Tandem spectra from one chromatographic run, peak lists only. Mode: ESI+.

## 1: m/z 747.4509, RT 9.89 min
m/z 93.069 | 7 / 135.116 | 5 / 158.967 | 7 / 161.141 | 6 / 245.167 | 7 / 257.206 | 5 / 269.257 | 6 / 309.270 | 5 / 330.884 | 6 / 333.253 | 5 / 337.103 | 100 / 338.108 | 28 / 343.143 | 6 / 350.947 | 6 / 351.107 | 6 / 451.223 | 5 / 534.985 | 6 / 610.855 | 6 / 681.455 | 5 / 728.595 | 5 / 744.628 | 7 / 745.494 | 7.

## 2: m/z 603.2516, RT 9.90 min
m/z 123.942 | 3 / 255.230 | 3 / 261.108 | 26 / 262.109 | 6 / 269.717 | 5 / 270.707 | 3 / 291.157 | 4 / 347.210 | 5 / 365.135 | 100 / 366.135 | 38 / 367.150 | 5 / 377.865 | 3 / 387.190 | 3 / 408.804 | 4 / 464.932 | 3 / 570.476 | 4 / 598.117 | 4 / 598.764 | 4 / 599.766 | 3 / 599.873 | 3 / 600.097 | 4 / 601.467 | 6.

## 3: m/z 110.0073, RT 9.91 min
m/z 89.007 | 48 / 91.007 | 100 / 91.020 | 42 / 98.012 | 94 / 98.962 | 52 / 99.010 | 44 / 100.011 | 76 / 102.950 | 40 / 108.077 | 78.

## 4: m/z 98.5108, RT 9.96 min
m/z 76.310 | 5 / 87.662 | 5 / 88.507 | 8 / 89.505 | 25 / 96.854 | 8 / 98.511 | 100.

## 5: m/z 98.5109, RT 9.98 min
m/z 84.896 | 74 / 88.072 | 100.

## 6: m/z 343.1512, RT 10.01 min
m/z 104.869 | 4 / 105.032 | 50 / 106.036 | 11 / 109.107 | 6 / 120.917 | 5 / 148.936 | 4 / 149.021 | 4 / 155.138 | 4 / 163.074 | 100 / 164.077 | 11 / 166.979 | 5 / 185.112 | 4 / 189.870 | 4 / 203.114 | 6 / 209.151 | 4 / 227.163 | 4 / 233.900 | 5 / 250.967 | 4 / 273.186 | 4 / 302.875 | 4 / 320.871 | 4 / 325.238 | 4.

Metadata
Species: Homo sapiens
MS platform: maXis
Preparation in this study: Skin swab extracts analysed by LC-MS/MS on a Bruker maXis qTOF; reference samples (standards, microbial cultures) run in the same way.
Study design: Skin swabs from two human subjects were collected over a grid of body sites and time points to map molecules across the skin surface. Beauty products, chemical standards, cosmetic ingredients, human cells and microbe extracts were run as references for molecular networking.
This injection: material: skin swab
Dataset: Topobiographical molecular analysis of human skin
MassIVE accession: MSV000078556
